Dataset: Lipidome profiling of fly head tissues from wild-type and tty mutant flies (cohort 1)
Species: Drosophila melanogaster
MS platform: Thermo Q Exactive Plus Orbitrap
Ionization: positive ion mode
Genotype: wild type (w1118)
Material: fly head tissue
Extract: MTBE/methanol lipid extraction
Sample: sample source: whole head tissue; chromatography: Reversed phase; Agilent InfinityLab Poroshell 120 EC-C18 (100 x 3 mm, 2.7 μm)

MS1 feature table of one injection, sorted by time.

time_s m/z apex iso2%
1028 448.350 6.4e4 -
1029 688.697 6.4e4 -
1029 841.726 5.8e4 -
1029 384.295 5.5e4 -
1029 826.777 5.5e4 -
1029 836.807 5.7e5 19
1030 669.638 1.0e5 -
1030 708.666 2.7e5 -
1030 687.596 1.2e5 -
1031 398.386 2.9e5 -
1031 311.273 2.0e5 -
1031 409.383 1.1e5 -
1031 384.361 1.1e5 -
1031 325.289 9.2e4 -
1032 668.635 2.4e5 -
1032 932.901 6.2e4 -
1032 434.312 3.0e5 -
1032 867.778 1.1e5 32
1032 946.916 6.6e4 -
1032 563.540 5.5e4 -
1033 321.240 5.1e4 -
1033 663.454 7.3e4 -
1034 363.228 6.9e4 -
1034 1031.952 6.2e4 -
1034 316.321 5.4e4 -
1034 530.443 5.0e4 -
1034 650.682 6.2e4 -
1034 810.754 6.1e4 -
1035 531.890 6.7e4 -
1035 923.804 5.0e4 -
1036 591.572 6.1e4 -
1037 893.793 1.1e5 -
1037 883.843 7.2e4 -
1037 696.607 7.1e4 -
1037 332.149 1.6e5 -
1037 327.008 1.5e5 -
1037 687.678 7.5e4 -
1037 549.508 5.3e4 -
1038 1026.996 2.2e5 36
1038 909.858 2.2e5 -
1038 313.289 1.6e5 -
1038 990.943 1.6e5 -
1038 386.378 1.0e5 -
1038 507.424 8.8e4 -
1038 673.666 6.9e4 -
1039 700.609 6.0e4 -
1039 369.578 6.0e4 -
1039 504.354 5.9e4 -
1039 702.703 5.8e4 -
1039 819.909 5.2e4 -
1039 913.811 5.2e4 -
1039 429.409 5.2e4 -
1040 658.652 1.6e5 -
1040 371.367 1.1e5 -
1040 993.900 5.1e4 -
1041 396.371 4.6e5 -
1041 301.289 5.8e4 -
1041 312.253 5.5e4 -
1041 804.890 5.3e4 -
1041 911.804 2.6e5 -
1041 976.927 1.9e5 -
1041 914.854 1.5e5 -
1041 699.256 5.1e4 -
1042 689.694 1.5e5 -
1042 1002.942 5.1e4 -
1043 699.605 9.0e4 -
1043 433.331 5.4e4 -
1043 895.852 1.1e5 -
1044 343.154 4.2e5 -
1044 937.820 9.1e4 -
1044 818.905 7.0e4 -
1045 381.343 6.8e4 -
1045 938.823 5.5e4 -
1046 460.364 1.8e5 -
1046 894.849 1.7e5 -
1046 344.158 1.0e5 -
1047 958.880 3.9e5 -
1047 548.504 1.3e5 -
1047 432.332 9.6e4 -
1048 359.316 1.0e5 -
1048 331.284 9.4e4 -
1049 984.896 1.1e5 -
1049 667.631 5.4e4 -
1051 688.609 2.7e5 -
1051 447.347 2.0e5 -
1051 825.772 5.7e4 -
1051 710.682 1.7e5 17
1051 664.697 7.5e4 -
1051 883.771 5.8e4 -
1052 869.793 5.6e4 -
1053 687.605 5.6e5 -
1053 690.713 5.4e4 -
1054 683.574 6.8e4 -
1054 864.838 4.2e5 23
1054 363.228 6.7e4 -
1056 1127.063 4.1e5 -
1057 895.809 1.2e5 20
1058 1128.066 3.6e5 14
1058 972.896 7.0e4 -
1058 353.175 5.6e4 -
1058 702.624 3.2e5 -
1058 339.345 1.9e5 -
1058 420.319 1.8e5 -
1058 725.701 1.2e5 -
1058 434.883 1.1e5 -
1058 376.342 6.6e4 -
1061 701.621 5.4e5 -
1061 908.865 2.8e5 -
1061 724.697 2.3e5 -
1061 916.870 3.0e5 22
1061 703.628 7.2e4 -
1062 860.953 7.6e4 -
1062 363.228 6.6e4 -
1062 678.713 5.2e4 -
1063 910.872 6.5e4 -
1063 430.889 2.9e5 -
1064 341.305 5.5e4 -
1064 432.886 2.5e5 -
1064 940.839 7.4e4 -
1065 878.854 5.1e4 -
1065 960.896 5.6e5 24
1065 385.383 2.0e5 -
1065 689.621 7.3e4 -
1065 667.639 5.4e4 -
1066 684.666 1.3e5 18
1066 939.836 9.6e4 -
1067 666.618 8.8e4 -
1068 965.851 5.7e4 -
1069 987.915 1.7e5 -
1071 986.912 2.1e5 -
1073 1013.931 7.5e4 -
1075 1012.927 9.0e4 -
1075 698.682 1.1e5 -
1076 703.637 6.0e4 -
1077 399.399 1.4e5 -
1078 948.896 1.4e5 -
1078 975.915 5.6e4 -
1079 370.202 1.9e5 -
1079 892.870 2.1e5 22
1081 974.912 8.2e4 -
1082 1193.110 5.8e4 -
1082 919.889 2.0e5 -
1084 918.886 3.1e5 -
1084 920.893 6.8e4 -
1084 923.841 5.8e4 -
1087 360.181 2.1e5 -
1089 1198.136 1.0e5 -
1089 937.900 6.2e4 -
1091 392.288 2.4e5 -
1091 962.912 1.9e5 27
1092 903.000 5.3e4 -
1094 988.928 1.7e5 27
1097 1014.943 1.3e5 27
1104 428.892 1.6e5 -
1105 736.828 7.7e4 -
1106 447.915 7.3e4 -
1109 920.901 6.6e4 -
1110 921.905 5.5e4 -
1112 946.917 8.6e4 -
1112 449.912 6.3e4 -
1122 990.943 6.6e4 -
1128 1016.959 6.1e4 -
1137 774.807 1.0e5 18
1142 800.823 6.4e4 -
1144 406.280 4.0e5 -
1150 363.228 7.0e4 -
1173 802.838 1.8e5 18
1174 416.374 8.7e4 -
1174 862.932 8.6e4 25
1178 322.186 5.8e4 -
1182 454.867 5.6e4 -
1182 828.854 5.3e4 -
1185 464.374 7.0e4 -
1209 392.264 5.4e4 -
1213 830.870 1.8e5 -
1216 831.873 1.1e5 -
1216 890.964 5.2e4 -
1218 321.240 7.0e4 -
1228 436.342 6.0e4 -
1242 360.324 1.1e5 -
1250 407.284 8.9e4 -
1260 353.266 6.0e4 -
1260 307.100 8.9e4 -
1260 858.901 7.6e4 -
1262 452.870 6.5e4 -
1280 393.298 1.6e5 -
1280 743.419 8.6e4 -
1280 405.186 5.1e4 -
1281 388.212 1.1e5 -
1282 375.157 7.9e4 -
1284 441.298 1.0e5 -
1290 511.077 1.7e5 -
1293 413.266 1.3e5 -
1297 465.208 5.3e4 -
1298 381.298 6.4e4 -
1299 451.019 2.4e5 -
1300 469.030 6.6e4 -
1306 309.204 6.6e4 -
1324 331.209 7.7e4 -
1326 516.209 1.1e5 -
1332 366.140 6.9e4 -
1332 354.140 6.9e4 -
1333 337.105 2.7e5 -
1333 365.106 8.7e4 -
1334 365.136 2.9e5 -
1334 400.182 8.2e4 -
1335 433.006 2.2e5 -
1336 399.179 4.1e5 -
1336 351.002 2.7e5 -
1336 515.009 1.3e5 -
1336 744.556 1.2e5 -
1336 730.577 1.2e5 -
1336 790.563 7.6e4 -
1337 301.142 1.7e5 -
1337 718.540 1.3e5 -
1337 728.561 7.2e4 -
1337 810.528 7.0e4 -
1337 740.524 6.3e4 -
1337 381.111 6.0e4 -
1337 338.108 5.4e4 -
1337 353.079 5.2e4 -
1337 742.540 8.7e4 -
1338 329.007 1.5e5 -
1338 315.085 5.3e4 -
1338 411.011 5.3e4 16
1338 426.989 2.2e5 -
1338 508.992 1.1e5 -
1343 360.959 9.6e4 -
1344 788.546 2.5e5 -
1344 584.979 5.9e4 -
1346 716.524 1.0e5 -
1346 786.530 1.5e5 -
1346 784.514 9.8e4 -
1347 502.975 1.7e5 -
1347 782.499 6.6e4 -
1348 404.994 1.5e5 -
1349 421.975 7.4e4 -
1349 341.001 6.1e4 -
1349 562.984 5.5e4 -
1349 322.991 3.0e5 -
1350 436.945 7.8e4 74
1351 480.980 1.6e5 -
1352 356.979 1.1e5 -
1352 324.988 5.2e4 -
1352 440.965 5.2e4 -
1354 339.972 1.6e5 -
1354 342.961 8.5e4 -
1354 638.970 5.4e4 -
1354 361.102 7.7e4 -
1355 497.961 7.3e4 -
1356 319.056 1.1e5 -
1356 358.936 6.8e4 -
1357 301.045 2.9e5 -
1357 556.967 1.2e5 -
1358 356.941 1.7e5 -
1358 377.080 7.2e4 -
1358 496.958 5.9e5 -
1358 654.947 1.5e5 -
1358 416.987 7.4e4 -
1359 514.931 6.6e4 -
1359 515.928 6.3e4 -
1360 319.018 6.1e4 -
1361 398.977 2.1e5 14
1361 475.012 1.6e5 7
1361 456.943 1.2e5 -
1361 572.944 4.0e5 -
1362 532.929 9.8e4 -
1362 432.927 9.0e4 -
1362 318.026 8.3e4 -
1362 590.917 5.4e4 -
1363 614.932 5.2e4 -
1364 573.948 6.2e4 -
1364 336.991 6.0e4 -
1365 730.933 1.0e5 -
1365 591.914 5.7e4 -
1365 358.962 5.4e4 -
